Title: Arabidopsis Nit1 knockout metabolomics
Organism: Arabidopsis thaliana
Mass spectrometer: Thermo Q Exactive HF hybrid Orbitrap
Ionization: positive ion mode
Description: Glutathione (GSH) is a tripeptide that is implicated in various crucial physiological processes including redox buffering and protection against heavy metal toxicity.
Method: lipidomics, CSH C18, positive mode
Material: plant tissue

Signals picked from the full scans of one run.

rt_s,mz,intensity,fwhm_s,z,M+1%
693,545.5093,8.1e5,4,1,37
693,279.1775,5.3e5,66,-,-
693,323.1970,5.2e5,7,-,-
696,141.0006,4.8e6,130,1,8
696,214.0743,7.6e5,20,-,-
697,886.8384,2.3e6,3,1,75
697,1059.0006,1.3e6,2,1,75
697,848.8231,1.1e6,3,1,76
697,404.7785,5.5e5,4,2,58
697,613.5718,4.8e5,2,1,34
697,912.8538,4.4e5,6,-,-
697,380.2799,7.6e5,114,1,26
697,808.5501,6.7e5,2,1,51
697,1034.9278,6.0e5,2,1,69
698,1016.9174,6.6e5,3,1,90
699,369.4760,7.6e5,3,-,-
699,201.1640,6.2e5,4,-,-
699,163.1483,5.8e5,5,-,-
699,369.3011,4.9e5,2,-,-
700,273.2580,7.7e5,5,-,-
700,738.7015,4.6e5,4,-,-
700,751.7086,5.3e5,5,-,-
700,360.8293,7.0e5,5,-,-
701,243.2110,4.6e6,4,1,19
701,147.1170,3.6e6,5,1,6
701,175.1484,3.6e6,4,-,-
701,181.1710,3.0e6,4,2,13
701,203.1797,2.3e6,4,1,12
701,707.6719,2.3e6,4,1,46
701,181.1762,1.8e6,4,-,-
701,219.2111,1.8e6,5,-,-
701,181.4218,1.7e6,4,-,-
701,229.1954,1.6e6,4,-,-
701,189.1640,1.6e6,4,-,-
701,287.2737,1.4e6,5,-,-
701,217.1952,1.3e6,4,-,-
701,725.6252,1.1e6,5,-,-
701,313.2892,1.0e6,4,-,-
701,181.4269,9.6e5,5,-,-
701,299.2737,6.9e5,2,-,-
701,301.2894,6.7e5,3,-,-
701,193.1955,6.0e5,4,-,-
701,737.6957,5.3e5,3,-,-
701,145.1014,5.3e5,3,-,-
701,161.1326,4.5e6,5,1,14
701,135.1170,2.5e6,4,-,-
701,257.2266,2.1e6,5,1,22
701,259.2423,1.6e6,4,1,15
701,149.1327,1.6e6,4,-,-
701,386.3782,1.3e6,5,-,-
701,233.2267,1.1e6,5,-,-
701,247.2424,1.1e6,4,-,-
701,285.2579,1.0e6,4,-,-
701,215.1797,1.0e6,4,-,-
701,133.1013,9.8e5,4,-,-
701,205.1954,9.0e5,4,-,-
701,746.6314,5.4e5,4,-,-
701,187.1483,5.1e5,2,-,-
702,378.1795,8.2e5,6,-,-
702,367.4124,8.1e5,3,-,-
702,245.2267,6.9e5,3,-,-
702,387.3820,5.6e5,3,-,-
702,271.2425,4.9e5,4,-,-
702,371.3154,5.6e5,3,-,-
702,812.5795,6.4e5,2,-,-
703,745.6273,9.3e5,6,-,-
703,836.8230,5.2e5,3,-,-
703,214.1056,7.3e5,40,-,-
704,886.8382,2.6e6,3,1,74
705,926.8702,4.0e6,3,1,66
705,952.8859,8.7e5,3,1,69
705,931.8257,5.8e5,3,-,-
705,226.9515,7.5e5,13,-,-
705,214.0709,4.5e5,11,-,-
707,983.8575,4.2e6,3,1,74
707,681.6344,2.0e6,4,1,51
707,784.5497,1.1e6,4,1,46
707,392.7784,1.0e6,3,2,45
707,698.6616,9.2e5,3,-,-
707,324.2172,8.1e5,11,1,19
707,216.9230,7.3e5,16,-,-
707,1006.9208,5.6e5,2,1,37
707,323.1970,5.5e5,4,-,-
708,545.5089,9.4e5,4,1,45
708,874.8387,8.1e5,4,1,60
708,914.8700,2.3e6,4,1,69
709,943.7703,5.4e5,2,2,128
710,214.1019,1.4e6,16,-,-
711,908.8653,9.3e5,4,1,71
711,966.9016,9.0e5,3,1,79
711,317.1151,5.2e5,12,-,-
711,131.1625,2.8e6,6,-,-
712,323.1968,6.6e5,4,-,-
712,279.1739,5.1e5,12,-,-
713,413.2667,3.6e6,12,1,23
713,874.8392,6.4e5,3,1,74
713,663.4543,4.6e5,7,1,40
713,749.6962,4.6e5,3,-,-
714,824.8234,4.4e5,3,1,61
714,1049.9037,1.1e6,3,1,80
715,980.7798,1.4e6,2,2,147
715,980.2794,7.3e5,2,-,-
716,1127.0628,2.3e6,3,1,78
717,150.0268,4.5e6,4,-,-
717,131.1625,3.0e6,7,-,-
717,950.7959,5.8e5,2,2,111
718,914.8702,2.3e6,3,1,74
718,980.9173,2.1e6,3,1,86
718,698.6613,7.1e5,3,1,51
718,864.8540,5.0e5,3,-,-
718,865.8576,4.5e5,3,-,-
718,916.8849,4.1e6,3,1,68
718,959.8564,1.8e6,3,1,78
718,681.6345,1.5e6,3,1,56
718,619.6183,6.7e5,3,1,36
719,1017.2890,1.4e6,3,2,181
719,1006.8907,7.3e5,2,1,65
720,987.8057,1.6e6,2,2,161
720,987.3057,6.1e5,2,-,-
720,545.5090,5.9e5,3,1,34
720,434.8255,4.7e5,3,2,60
720,131.1625,3.4e6,11,-,-
720,868.6441,7.0e5,2,1,34
721,994.9325,1.5e6,3,1,75
721,1054.2986,4.8e6,2,-,-
721,1051.9202,1.1e6,2,1,76
721,749.6964,7.1e5,3,1,42
722,1024.8157,2.2e6,2,2,142
722,1024.3145,9.6e5,2,-,-
723,982.9328,1.9e6,2,-,-
723,902.8703,8.5e5,2,1,73
723,984.9397,5.2e5,2,-,-
723,1091.3079,4.7e6,2,-,-
723,121.4205,5.3e5,2,-,-
723,121.4760,5.0e5,2,-,-
723,121.3649,5.0e5,2,-,-
724,1061.8246,1.9e6,2,2,138
724,214.1020,1.2e6,2,-,-
724,1061.3250,8.3e5,2,-,-
724,397.3833,5.5e5,2,1,18
725,980.9382,4.8e5,2,1,64
725,1098.8341,2.7e6,1,2,162
725,125.5326,9.6e5,2,-,-
725,125.5881,9.2e5,2,-,-
725,125.4771,8.4e5,2,-,-
725,896.6739,7.9e5,2,1,63
725,125.6436,7.2e5,2,-,-
725,613.5711,6.6e5,2,-,-
725,448.8411,6.5e5,2,2,65
725,947.8569,5.5e5,2,-,-
725,1195.1261,5.1e5,2,1,96
725,125.4215,5.0e5,2,-,-
725,614.5748,5.0e5,1,-,-
725,982.9324,3.5e6,3,1,83
725,892.8853,3.1e6,2,1,65
725,918.9004,6.0e5,2,1,59
725,619.6184,5.2e5,2,1,49
725,681.6343,5.0e5,3,1,57
726,1135.3432,1.5e6,2,2,188
726,129.6447,1.1e6,2,-,-
726,129.7002,1.0e6,2,-,-
726,129.5892,9.6e5,2,-,-
726,129.7557,9.0e5,2,-,-
726,129.8112,6.3e5,2,-,-
727,1022.9641,3.6e6,3,1,76
727,1048.9799,8.0e5,3,1,69
727,1172.3525,7.7e5,2,-,-
728,1172.8528,2.0e6,2,2,138
728,984.9478,1.9e6,2,1,64
729,535.4306,1.1e6,2,1,46
729,930.9017,5.3e5,2,1,60
730,996.9480,1.0e6,2,1,64
730,970.9327,2.7e6,2,1,70
730,1010.9641,1.3e6,3,1,78
730,613.5717,4.7e5,3,1,54
731,397.3835,5.5e5,3,1,29
732,1050.9956,1.3e6,2,1,86
732,960.9476,1.1e6,2,1,68
733,150.0269,4.1e6,3,-,-
734,998.9642,2.6e6,2,1,78
734,613.5710,4.7e5,3,1,44
734,225.2095,1.5e6,28,-,-
735,1038.9962,1.2e6,2,1,93
735,1079.0283,5.2e5,2,-,-
736,131.1625,3.5e6,2,-,-
736,397.3834,4.6e5,3,-,-
736,211.1939,2.0e6,24,1,12
736,227.2067,4.8e5,21,-,-
737,1026.9942,1.1e6,2,1,72
737,850.6177,4.9e5,1,1,51
737,1067.0271,1.6e6,2,1,86
737,1049.0225,6.2e5,2,-,-
738,214.0742,7.4e5,51,-,-
738,214.1004,1.3e6,15,-,-
738,130.1617,6.7e5,11,-,-
739,367.3361,9.8e5,2,1,33
739,149.0181,4.7e5,3,-,-
740,1077.0533,1.4e6,2,1,81
740,1095.0582,3.9e6,2,1,92
740,681.6343,6.9e5,3,1,46
741,1136.0925,7.1e5,2,-,-
741,659.6347,3.7e6,2,1,51
741,1115.0845,1.9e6,2,1,96
741,1129.1007,5.6e5,2,1,102
741,493.4088,4.5e5,15,-,-
742,1049.9612,4.0e6,2,1,78
742,1105.0822,5.0e5,2,1,74
742,214.1019,1.5e6,15,-,-
743,1123.0896,1.5e6,2,1,75
743,1163.1213,1.4e6,1,1,91
743,1033.0420,6.6e5,2,1,73
744,214.0803,2.0e6,36,-,-
744,279.1452,7.5e5,23,-,-
745,1151.1201,1.2e6,3,1,92
745,163.1330,1.9e6,55,-,-
746,1191.1494,5.4e5,2,-,-
746,212.0747,5.3e5,35,-,-
746,210.0844,5.1e5,4,-,-
746,159.0112,1.9e6,28,1,6
749,214.0708,4.7e5,8,-,-
749,131.1625,4.6e6,23,1,5
751,209.0811,4.0e6,18,-,-
751,191.0705,3.3e6,17,1,13
751,380.2799,2.3e6,38,1,27
751,479.3931,1.9e6,33,-,-
751,167.0341,1.8e6,17,-,-
751,492.4052,1.4e6,41,-,-
751,338.2331,7.1e5,24,-,-
751,265.1440,6.9e5,23,-,-
751,121.0286,6.5e5,22,-,-
751,151.0275,5.8e5,18,-,-
751,419.3159,5.8e5,11,-,-
751,447.3475,4.6e5,47,-,-
752,214.0778,1.8e6,132,-,-
752,214.0347,4.3e5,7,-,-
754,141.0006,4.7e6,37,-,-
754,214.1021,1.9e6,9,-,-
754,130.1620,7.3e5,2,-,-
754,214.1463,4.5e5,25,-,-
754,279.1775,8.3e5,32,-,-
755,323.1969,1.4e6,20,-,-
755,352.2487,9.6e5,27,1,27
755,338.3420,8.5e5,20,1,30
755,369.3521,6.0e5,2,-,-
755,532.4399,5.8e5,18,-,-
755,435.3221,5.3e5,13,-,-
755,371.2408,4.6e5,11,-,-
755,144.1749,1.1e6,54,1,10
755,132.1384,1.0e6,47,-,-
755,149.0177,7.2e5,8,-,-
755,283.2748,4.8e5,34,-,-
755,214.1056,7.0e5,16,-,-
759,277.9109,5.3e5,16,-,-
761,236.0721,2.9e6,26,-,-
761,206.8941,4.5e5,3,-,-
761,413.2667,3.9e6,9,1,32
761,216.9229,2.6e6,3,-,-
761,156.1133,1.9e6,22,1,12
761,218.9201,9.9e5,3,-,-
761,410.8567,4.9e5,2,-,-
762,247.1669,2.6e6,3,1,14
762,420.8856,1.2e6,2,-,-
762,352.8979,1.1e6,3,-,-
762,129.1024,9.5e5,14,-,-
762,429.2409,6.2e5,2,1,25
762,178.0953,6.2e5,3,-,-
762,342.8694,4.7e5,2,-,-
762,362.9268,2.6e6,2,-,-
762,430.9144,2.4e6,2,-,-
762,317.1154,2.3e6,3,1,21
762,498.9018,1.3e6,2,-,-
762,294.9395,1.2e6,2,-,-
762,158.9643,1.1e6,3,-,-
762,566.8896,9.9e5,2,-,-
762,488.8732,9.0e5,2,-,-
762,556.8610,7.7e5,2,-,-
762,634.8773,6.9e5,1,-,-
762,252.0460,6.7e5,10,-,-
762,624.8481,5.4e5,1,-,-
762,194.1175,5.4e5,2,-,-
763,242.1210,2.2e6,4,1,11
763,300.1450,3.1e6,4,-,-
763,187.0578,1.6e6,4,1,14
763,258.0980,1.5e6,4,-,-
763,284.9938,1.3e6,2,-,-
763,200.0740,1.1e6,5,-,-
764,198.9569,1.3e6,3,-,-
764,146.1655,5.4e5,2,-,-
764,128.9537,2.2e6,2,-,-
764,164.9208,9.0e5,12,-,-
764,264.9286,7.7e5,3,-,-
764,325.2209,4.4e5,5,-,-
765,230.1405,6.7e5,6,-,-
765,258.1502,6.3e5,6,-,-
765,226.9518,4.3e6,5,1,4
765,362.9269,9.9e5,4,1,5
765,430.9145,9.7e5,4,1,6
765,294.9394,6.0e5,5,-,-
765,352.8979,5.8e5,5,-,-
769,163.1331,1.6e6,5,-,-
778,141.0006,3.2e6,9,1,7
